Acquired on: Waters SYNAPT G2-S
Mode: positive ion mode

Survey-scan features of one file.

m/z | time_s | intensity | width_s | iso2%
803.589 | 679 | 1.1e3 | 9 | -
272.937 | 679 | 1.1e3 | 22 | -
513.123 | 680 | 2.4e3 | 60 | -
152.024 | 680 | 1.1e3 | 9 | -
354.284 | 681 | 3.7e3 | 5 | -
341.164 | 681 | 1.4e3 | 20 | -
175.133 | 681 | 1.4e3 | 5 | -
103.075 | 681 | 9.5e2 | 5 | -
132.048 | 682 | 2.0e3 | 4 | -
532.149 | 682 | 1.8e3 | 68 | -
299.034 | 682 | 1.6e3 | 4 | -
107.071 | 684 | 9.8e2 | 4 | -
788.605 | 685 | 2.4e3 | 33 | -
846.610 | 685 | 1.6e3 | 8 | -
1020.364 | 687 | 1.5e3 | 12 | -
612.503 | 689 | 1.4e3 | 9 | -
789.608 | 692 | 1.0e3 | 30 | -
329.250 | 694 | 1.6e3 | 105 | -
357.103 | 694 | 1.6e3 | 61 | -
196.014 | 694 | 1.2e3 | 39 | -
134.993 | 695 | 6.9e3 | 45 | -
229.997 | 695 | 5.5e3 | 75 | -
212.970 | 695 | 5.0e3 | 124 | -
196.975 | 695 | 3.3e3 | 41 | -
253.998 | 695 | 2.5e3 | 49 | -
256.088 | 695 | 2.0e3 | 16 | -
152.023 | 695 | 2.0e3 | 48 | -
169.016 | 695 | 1.8e3 | 47 | -
238.002 | 695 | 1.8e3 | 50 | -
1188.700 | 695 | 1.5e3 | 6 | 44
257.065 | 695 | 1.3e3 | 11 | -
489.133 | 695 | 1.2e3 | 77 | -
256.067 | 695 | 1.2e3 | 48 | -
137.042 | 695 | 9.9e2 | 6 | -
239.073 | 695 | 9.5e2 | 64 | -
222.082 | 695 | 9.3e2 | 22 | -
168.998 | 695 | 9.3e2 | 8 | -
319.283 | 696 | 7.0e3 | 5 | -
151.097 | 696 | 1.6e3 | 5 | -
361.172 | 696 | 1.0e3 | 8 | -
241.001 | 696 | 9.8e2 | 134 | -
177.164 | 697 | 2.1e3 | 4 | -
1100.645 | 697 | 1.2e3 | 6 | -
890.674 | 697 | 1.1e3 | 36 | -
246.221 | 698 | 7.0e3 | 4 | -
264.232 | 698 | 1.3e3 | 4 | -
1144.674 | 698 | 1.3e3 | 7 | -
673.526 | 698 | 1.1e3 | 13 | -
656.526 | 698 | 1.0e3 | 9 | -
848.632 | 699 | 9.9e2 | 16 | -
473.159 | 700 | 2.0e3 | 55 | -
477.137 | 700 | 9.7e2 | 36 | -
539.248 | 701 | 1.0e3 | 17 | -
336.289 | 702 | 1.6e3 | 11 | -
334.337 | 702 | 1.3e3 | 42 | -
722.473 | 702 | 1.1e3 | 7 | -
363.310 | 704 | 1.3e4 | 4 | -
380.336 | 704 | 4.7e3 | 5 | -
523.300 | 704 | 1.2e3 | 4 | -
749.256 | 704 | 1.1e3 | 34 | -
433.167 | 705 | 4.0e3 | 52 | -
327.078 | 705 | 3.8e3 | 4 | -
313.074 | 705 | 3.7e3 | 57 | -
434.168 | 705 | 2.1e3 | 38 | -
394.206 | 705 | 2.1e3 | 71 | -
214.002 | 705 | 1.8e3 | 212 | -
678.449 | 706 | 2.1e3 | 7 | -
700.462 | 706 | 1.3e3 | 9 | -
1024.730 | 706 | 1.1e3 | 11 | -
656.438 | 707 | 3.1e3 | 6 | -
493.116 | 707 | 1.0e3 | 11 | -
629.501 | 707 | 1.0e3 | 35 | -
634.424 | 708 | 3.3e3 | 7 | -
716.553 | 708 | 1.2e3 | 9 | -
700.554 | 708 | 1.1e3 | 12 | -
297.188 | 709 | 1.7e3 | 6 | -
424.362 | 710 | 1.1e4 | 5 | -
407.336 | 710 | 1.0e4 | 5 | -
612.411 | 710 | 2.5e3 | 8 | -
980.702 | 710 | 1.5e3 | 9 | -
465.388 | 710 | 1.2e3 | 5 | -
357.169 | 711 | 4.2e5 | 71 | 9
371.185 | 711 | 7.3e4 | 63 | 11
375.180 | 711 | 5.6e4 | 83 | 11
339.159 | 711 | 4.2e4 | 51 | -
374.196 | 711 | 3.3e4 | 69 | -
167.019 | 711 | 2.6e4 | 69 | -
251.092 | 711 | 1.7e4 | 51 | 7
153.004 | 711 | 1.6e4 | 64 | -
237.076 | 711 | 1.4e4 | 67 | -
181.034 | 711 | 1.4e4 | 64 | -
137.009 | 711 | 1.3e4 | 49 | -
151.024 | 711 | 1.1e4 | 52 | -
253.107 | 711 | 1.0e4 | 50 | -
255.086 | 711 | 8.5e3 | 79 | -
399.179 | 711 | 7.8e3 | 53 | -
269.102 | 711 | 7.5e3 | 53 | 10
389.195 | 711 | 6.8e3 | 71 | -
255.065 | 711 | 5.2e3 | 51 | -
209.045 | 711 | 4.4e3 | 65 | -
197.045 | 711 | 4.3e3 | 51 | 17
213.040 | 711 | 3.8e3 | 46 | -
212.056 | 711 | 3.5e3 | 37 | -
227.055 | 711 | 3.4e3 | 55 | -
255.050 | 711 | 3.1e3 | 50 | -
121.014 | 711 | 2.8e3 | 47 | -
246.221 | 711 | 2.4e3 | 5 | -
135.029 | 711 | 2.3e3 | 43 | -
135.063 | 711 | 2.1e3 | 40 | -
197.027 | 711 | 2.0e3 | 30 | -
154.004 | 711 | 2.0e3 | 49 | -
356.185 | 711 | 1.9e3 | 40 | -
590.398 | 711 | 1.8e3 | 7 | -
297.112 | 711 | 1.7e3 | 12 | -
744.581 | 711 | 1.7e3 | 23 | -
155.001 | 711 | 1.4e3 | 23 | -
230.997 | 711 | 1.3e3 | 30 | -
585.474 | 711 | 1.2e3 | 10 | -
361.170 | 711 | 1.1e3 | 29 | -
1162.764 | 711 | 1.0e3 | 7 | -
228.269 | 711 | 1.0e3 | 8 | -
257.102 | 711 | 9.7e2 | 46 | -
342.159 | 711 | 9.7e2 | 49 | -
392.206 | 712 | 1.5e4 | 93 | -
315.123 | 712 | 2.0e3 | 31 | -
568.385 | 712 | 1.4e3 | 7 | -
760.574 | 712 | 1.3e3 | 18 | -
1118.740 | 712 | 1.0e3 | 6 | -
846.646 | 713 | 1.6e3 | 45 | -
468.388 | 714 | 1.6e4 | 4 | 4
451.362 | 714 | 3.7e3 | 4 | -
196.061 | 714 | 2.3e3 | 48 | -
716.547 | 714 | 1.7e3 | 22 | -
209.011 | 716 | 1.4e3 | 29 | -
258.279 | 717 | 7.1e3 | 10 | -
936.680 | 717 | 2.2e3 | 8 | -
297.097 | 717 | 2.1e3 | 81 | -
807.495 | 717 | 1.2e3 | 6 | -
540.445 | 718 | 3.0e3 | 13 | -
512.414 | 719 | 1.5e4 | 4 | -
195.014 | 719 | 6.6e3 | 81 | -
785.479 | 719 | 2.3e3 | 5 | -
211.060 | 719 | 1.9e3 | 43 | -
649.428 | 719 | 1.2e3 | 6 | -
773.933 | 719 | 1.0e3 | 5 | -
763.467 | 720 | 5.8e3 | 6 | -
179.019 | 720 | 3.4e3 | 80 | -
741.455 | 721 | 1.1e4 | 7 | -
672.524 | 721 | 2.4e3 | 13 | -
698.931 | 721 | 2.1e3 | 6 | -
209.029 | 721 | 1.5e3 | 56 | -
751.918 | 721 | 1.3e3 | 6 | -
846.655 | 721 | 1.3e3 | 16 | -
719.442 | 722 | 2.1e4 | 6 | -
556.440 | 722 | 1.2e4 | 5 | -
729.906 | 722 | 2.6e3 | 5 | -
222.083 | 722 | 1.2e3 | 16 | -
378.181 | 722 | 1.2e3 | 13 | -
183.032 | 722 | 1.0e3 | 51 | -
635.208 | 722 | 9.4e2 | 24 | -
697.429 | 723 | 3.5e4 | 6 | -
707.893 | 723 | 3.2e3 | 7 | -
388.211 | 723 | 1.4e3 | 42 | -
688.915 | 723 | 1.1e3 | 5 | -
675.416 | 724 | 5.5e4 | 5 | -
600.466 | 724 | 7.6e3 | 4 | -
685.880 | 724 | 4.5e3 | 6 | -
892.653 | 724 | 4.5e3 | 9 | 14
598.325 | 724 | 2.1e3 | 5 | -
666.905 | 724 | 1.7e3 | 7 | -
677.893 | 724 | 1.5e3 | 7 | -
655.880 | 724 | 1.1e3 | 9 | -
653.403 | 725 | 6.9e4 | 6 | -
663.868 | 725 | 6.7e3 | 6 | -
644.890 | 725 | 2.8e3 | 6 | -
296.294 | 725 | 2.1e3 | 5 | -
1184.700 | 725 | 1.5e3 | 6 | -
306.278 | 725 | 1.4e3 | 6 | -
631.390 | 726 | 8.2e4 | 6 | -
641.855 | 726 | 7.4e3 | 6 | -
644.493 | 726 | 4.3e3 | 5 | -
622.877 | 726 | 3.7e3 | 7 | -
633.867 | 726 | 1.8e3 | 7 | -
1140.683 | 726 | 1.7e3 | 8 | -
399.358 | 726 | 1.7e3 | 5 | -
570.844 | 726 | 1.1e3 | 5 | -
1096.646 | 726 | 1.0e3 | 11 | -
350.253 | 726 | 9.3e2 | 34 | -
609.377 | 728 | 9.3e4 | 6 | -
239.092 | 728 | 6.3e4 | 69 | 7
179.034 | 728 | 2.8e4 | 47 | -
195.029 | 728 | 2.5e4 | 47 | -
375.200 | 728 | 7.4e3 | 50 | -
360.170 | 728 | 6.9e3 | 80 | -
619.841 | 728 | 6.7e3 | 6 | -
221.081 | 728 | 5.9e3 | 36 | -
600.864 | 728 | 5.8e3 | 5 | -
341.158 | 728 | 4.2e3 | 43 | -
1096.659 | 728 | 3.8e3 | 6 | -
236.056 | 728 | 3.7e3 | 44 | -
